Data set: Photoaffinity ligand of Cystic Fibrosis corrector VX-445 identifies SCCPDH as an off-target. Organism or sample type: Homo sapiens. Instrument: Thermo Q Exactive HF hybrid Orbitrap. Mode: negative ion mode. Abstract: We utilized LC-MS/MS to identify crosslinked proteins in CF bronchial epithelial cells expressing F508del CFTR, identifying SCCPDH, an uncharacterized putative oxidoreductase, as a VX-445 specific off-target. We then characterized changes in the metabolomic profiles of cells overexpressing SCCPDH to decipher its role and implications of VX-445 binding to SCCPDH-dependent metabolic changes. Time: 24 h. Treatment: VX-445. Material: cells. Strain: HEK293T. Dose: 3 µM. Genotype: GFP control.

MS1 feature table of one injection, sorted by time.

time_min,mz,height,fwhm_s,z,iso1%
2.15,179.014,3.2e4,2,-,-
2.16,88.040,4.4e4,4,-,-
2.16,287.111,4.1e4,4,-,-
2.16,133.011,1.3e5,2,-,-
2.16,332.114,6.8e4,4,-,-
2.16,106.041,5.7e4,2,-,-
2.16,331.118,4.9e4,4,-,-
2.16,87.009,2.9e4,5,-,-
2.16,334.110,2.7e4,3,-,-
2.16,226.089,2.5e4,4,-,-
2.16,288.107,1.0e5,4,1,10
2.16,243.103,7.5e4,5,-,-
2.16,333.092,2.8e4,13,-,-
2.18,202.019,1.2e5,2,-,-
2.19,357.114,2.4e4,4,-,-
2.19,135.010,1.2e5,3,-,-
2.20,130.016,1.7e5,3,-,-
2.20,179.014,5.2e4,3,-,-
2.20,129.020,4.4e4,3,-,-
2.21,106.041,2.2e5,1,-,-
2.21,103.040,7.6e4,13,-,-
2.21,133.011,2.3e5,3,-,-
2.21,132.015,1.1e5,4,-,-
2.21,222.025,2.6e4,14,-,-
2.21,161.006,2.5e4,4,-,-
2.22,307.041,3.7e4,6,-,-
2.22,87.009,3.7e4,9,-,-
2.22,216.054,3.0e4,7,-,-
2.22,205.021,2.6e4,3,-,-
2.22,219.027,1.4e5,10,-,-
2.22,176.038,1.1e5,6,1,8
2.22,540.331,2.4e4,22,-,-
2.23,157.015,1.0e5,12,-,-
2.23,176.022,7.7e4,11,-,-
2.23,217.050,4.4e4,8,-,-
2.23,207.018,3.8e4,10,-,-
2.23,88.009,3.1e4,15,-,-
2.23,89.005,1.4e5,6,-,-
2.23,151.022,9.2e4,12,-,-
2.23,150.026,4.5e4,13,-,-
2.23,206.017,4.3e4,11,-,-
2.23,202.019,2.2e5,3,-,-
2.23,232.012,1.9e5,9,1,4
2.23,132.015,1.3e5,9,-,-
2.23,166.050,7.9e4,17,-,-
2.23,274.021,3.8e4,8,-,-
2.23,246.032,2.6e4,9,-,-
2.24,177.019,1.0e5,11,-,-
2.24,263.034,1.0e5,9,-,-
2.24,220.029,7.4e4,11,-,-
2.24,247.023,7.0e4,10,-,-
2.24,116.999,4.1e4,13,-,-
2.24,275.018,2.8e4,9,-,-
2.24,187.003,2.6e4,6,-,-
2.24,318.028,2.4e4,13,-,-
2.24,201.022,8.1e4,10,-,-
2.24,174.024,7.0e4,10,-,-
2.24,175.020,6.7e4,10,-,-
2.24,306.045,5.8e4,8,-,-
2.24,305.049,4.7e4,8,-,-
2.24,231.011,2.7e4,7,-,-
2.24,208.991,2.4e4,14,-,-
2.24,216.038,2.4e4,9,-,-
2.25,203.015,2.2e5,10,-,-
2.25,130.016,2.0e5,10,-,-
2.25,218.031,1.8e5,10,-,-
2.25,261.042,9.3e4,9,-,-
2.25,164.983,2.6e4,16,-,-
2.25,262.038,1.6e5,9,-,-
2.25,247.028,1.4e5,9,-,-
2.25,129.020,5.2e4,4,-,-
2.25,277.016,5.1e4,9,-,-
2.25,276.020,4.9e4,9,-,-
2.25,245.030,4.6e4,9,-,-
2.25,230.014,3.4e4,9,-,-
2.25,116.043,2.4e4,11,-,-
2.26,89.005,1.2e5,3,-,-
2.26,231.016,5.5e4,8,-,-
2.26,207.009,3.5e4,12,-,-
2.26,574.395,5.8e4,19,1,20
2.26,220.027,4.8e4,14,-,-
2.26,106.040,5.4e4,1,-,-
2.26,219.033,2.6e4,11,-,-
2.27,246.026,8.7e4,10,-,-
2.27,221.026,8.0e4,10,-,-
2.27,260.045,3.1e4,9,-,-
2.27,217.035,9.4e4,9,-,-
2.27,290.033,3.0e4,8,1,32
2.28,573.391,2.0e5,22,-,-
2.28,103.024,5.3e4,11,-,-
2.28,195.026,2.3e4,15,-,-
2.29,221.023,4.0e4,13,-,-
2.29,136.862,2.7e4,2,-,-
2.29,219.030,2.3e4,13,-,-
2.29,89.024,1.6e5,4,-,-
2.30,526.166,1.2e5,8,-,-
2.30,173.027,2.7e4,11,-,-
2.30,89.005,1.1e5,7,-,-
2.30,116.035,7.6e4,4,-,-
2.30,220.065,3.2e4,6,-,-
